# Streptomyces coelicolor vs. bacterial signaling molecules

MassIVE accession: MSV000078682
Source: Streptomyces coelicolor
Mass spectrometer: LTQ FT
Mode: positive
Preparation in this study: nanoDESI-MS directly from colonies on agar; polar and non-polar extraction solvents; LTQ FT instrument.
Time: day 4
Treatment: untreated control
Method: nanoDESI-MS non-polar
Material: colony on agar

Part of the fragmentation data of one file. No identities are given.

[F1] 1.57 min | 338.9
peak_mz,Intensity
321.2,999
303.2,505
322.2,115
304.2,70
254.2,67
226.2,66
240.2,60
212.2,59
268.3,55
282.3,47
198.2,45

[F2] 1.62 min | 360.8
peak_mz,Intensity
245.0,999
324.9,419
342.2,327
343.2,219
229.1,144
246.2,118
213.1,82
214.0,60
263.2,55
344.3,50

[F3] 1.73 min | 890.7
peak_mz,Intensity
627.4,999
383.3,440
553.5,284
872.5,270
873.4,214
628.1,145
871.2,54
661.2,52
641.5,48

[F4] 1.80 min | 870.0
peak_mz,Intensity
338.3,999
475.1,251
339.4,172
476.3,71
321.3,53

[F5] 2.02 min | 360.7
peak_mz,Intensity
245.0,999
325.0,364
343.2,285
342.1,255
229.1,181
246.1,174
213.9,105
316.2,98
263.3,50
324.3,44
344.3,43

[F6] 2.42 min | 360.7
peak_mz,Intensity
245.1,999
324.9,371
342.2,256
343.2,153
229.1,139
214.0,123
246.0,77
263.2,68
344.4,45

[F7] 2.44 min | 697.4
peak_mz,Intensity
551.5,999
549.5,446
550.5,275
552.4,210
679.4,184
680.6,151
678.7,148
311.4,67
360.4,47

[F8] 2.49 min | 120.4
peak_mz,Intensity
92.9,999
101.9,584
73.9,410
103.0,374

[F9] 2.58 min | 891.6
peak_mz,Intensity
553.5,999
628.4,198
873.3,140
383.4,105
858.9,67
495.6,64
627.5,56
763.3,49
859.5,49

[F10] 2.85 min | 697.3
peak_mz,Intensity
551.4,999
549.5,535
680.4,254
678.5,248
679.3,244
550.5,192
552.4,105
652.4,50

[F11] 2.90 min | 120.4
peak_mz,Intensity
92.8,999
73.9,404
101.9,393
103.0,296
78.9,49

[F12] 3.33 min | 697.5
peak_mz,Intensity
551.5,999
552.6,249
679.4,198
550.5,197
360.4,187
680.4,172
311.3,57

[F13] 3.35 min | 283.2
peak_mz,Intensity
265.2,999
247.2,576
250.1,295
266.1,215
248.2,121
198.2,54
149.1,48
212.2,47
184.2,47
192.1,45
170.1,42
251.2,41

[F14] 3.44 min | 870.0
peak_mz,Intensity
338.3,999
475.2,234
339.4,135
419.1,48
321.3,46

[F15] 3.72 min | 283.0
peak_mz,Intensity
265.2,999
247.2,536
250.1,233
266.3,180
248.3,104
184.1,50
177.2,47
170.1,43

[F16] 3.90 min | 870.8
peak_mz,Intensity
338.3,999
339.5,877
476.1,152
475.2,130
420.1,55
340.5,49

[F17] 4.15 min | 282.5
peak_mz,Intensity
265.2,999
247.2,544
250.1,298
266.2,185
248.2,100
264.2,53
170.2,47
149.1,46
251.2,44
163.1,43

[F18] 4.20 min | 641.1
peak_mz,Intensity
623.0,999
622.1,233
453.0,185
624.2,176
601.1,53
621.6,52
604.2,44

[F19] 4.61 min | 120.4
peak_mz,Intensity
93.0,999
101.9,417
73.9,283
103.0,271

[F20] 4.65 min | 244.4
peak_mz,Intensity
227.0,999
226.0,595
147.0,352
217.1,243
181.1,106
228.1,99
120.0,62
129.0,56
216.2,49

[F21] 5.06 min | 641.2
peak_mz,Intensity
623.0,999
622.0,462
453.1,237
624.4,97
625.5,83
609.7,40

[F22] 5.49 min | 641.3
peak_mz,Intensity
623.0,999
624.3,151
622.1,125
453.1,121
632.3,58
477.3,57

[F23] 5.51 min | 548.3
peak_mz,Intensity
474.9,999
530.3,178
529.4,118
531.2,101
419.2,98
475.5,81

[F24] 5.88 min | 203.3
peak_mz,Intensity
142.9,999
184.9,605
175.0,225
70.0,222
182.0,203
173.9,196
191.4,191
161.0,179
186.1,131
184.0,113
192.0,112
190.7,90
112.9,88
194.0,81
160.1,81
74.0,76
194.6,65
176.2,65
171.0,63
157.1,62
158.1,62
147.1,55
182.8,53
161.9,50
189.1,48
173.0,46
179.9,41
159.1,41

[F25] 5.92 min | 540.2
peak_mz,Intensity
521.2,999
522.2,967
523.2,687
530.5,351
524.2,225
425.3,191
529.8,190
343.2,181
531.2,174
508.4,151
479.2,151
424.2,150
369.3,145
507.4,145
531.7,130
427.2,125
509.2,124
426.3,119
198.1,119
495.2,118
330.3,112
496.3,106
368.2,104
478.6,104
497.3,103
510.1,96
360.4,83
197.1,78
449.4,77
408.3,73
419.4,68
340.3,67
428.4,64
421.4,62
529.0,59
313.2,56

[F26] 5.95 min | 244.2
peak_mz,Intensity
226.1,999
227.1,987
146.9,759
217.1,243
225.0,214
129.1,154
181.1,97
228.2,83
120.1,78
198.2,66
216.1,65
130.1,58
215.1,55
209.1,54
199.2,45
214.1,41

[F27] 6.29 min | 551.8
peak_mz,Intensity
239.2,999
221.2,821
313.2,385
165.1,363
237.2,327
235.1,318
314.3,291
225.1,190
299.3,125
297.3,115
253.1,113
476.4,105
179.1,78
238.2,73
295.5,70

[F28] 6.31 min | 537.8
peak_mz,Intensity
239.1,999
221.1,852
225.1,535
207.1,475
165.2,240
238.2,216
519.4,181
295.4,114
281.2,92
283.1,69
299.2,68
480.9,42

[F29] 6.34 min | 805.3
peak_mz,Intensity
549.5,999
561.6,837
563.6,712
547.4,712
551.5,645
537.5,507
562.5,409
548.5,388
785.6,265
786.6,265
535.6,259
560.5,252
546.5,239
575.6,191
524.4,176
545.3,170
523.5,155
539.5,129
787.4,93

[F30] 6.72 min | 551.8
peak_mz,Intensity
239.2,999
221.1,612
165.2,410
295.2,148
240.1,109
207.1,101
299.0,50
449.3,49
225.4,48

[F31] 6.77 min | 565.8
peak_mz,Intensity
532.3,999
533.3,572
282.2,399
534.5,387
347.1,333
335.2,268
547.4,268
548.3,179
283.3,154
467.5,141
165.0,108
253.2,99
284.3,91
468.3,90
385.3,88
314.3,87
221.2,49
239.1,49
550.4,48
313.3,46

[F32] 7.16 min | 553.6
peak_mz,Intensity
326.2,999
325.2,372
439.3,208
244.2,186
343.3,133
535.4,120
440.2,109
536.3,64
227.0,59
229.2,58
438.3,53
520.0,51

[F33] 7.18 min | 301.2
peak_mz,Intensity
259.1,999
283.1,795
245.1,637
284.2,487
282.1,251
217.1,184
243.0,121

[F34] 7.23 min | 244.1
peak_mz,Intensity
227.0,999
226.0,959
147.0,644
217.2,85
198.2,84
225.1,84
216.3,83
228.1,68
182.0,51
211.1,45
161.0,41

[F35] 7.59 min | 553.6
peak_mz,Intensity
326.2,999
343.2,405
325.2,376
244.2,319
439.2,279
536.2,248
440.2,189
535.2,134
327.3,116
229.1,89
212.2,74
534.2,50
211.1,49
309.5,48
438.3,43

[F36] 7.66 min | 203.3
peak_mz,Intensity
185.1,999
143.0,734
70.0,254
175.1,236
186.1,168
162.0,156
157.1,130
112.9,83
174.0,71

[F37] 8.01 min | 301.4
peak_mz,Intensity
259.0,999
283.2,766
284.4,375
245.1,369
243.0,260
260.1,169
282.2,148
255.1,120
121.0,52
241.1,51

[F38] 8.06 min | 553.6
peak_mz,Intensity
326.2,999
244.1,348
325.3,313
343.2,252
439.3,235
536.1,117
535.5,96
344.3,63

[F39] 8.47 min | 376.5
peak_mz,Intensity
261.1,999
358.2,694
359.2,339
357.1,234
331.2,168
250.2,104
344.3,83
359.9,83
367.7,79
276.3,74
345.2,73
346.3,66
362.4,41

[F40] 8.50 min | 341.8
peak_mz,Intensity
257.1,999
324.2,416
217.0,298
323.1,294
258.1,94
210.3,65
306.3,60
244.0,59
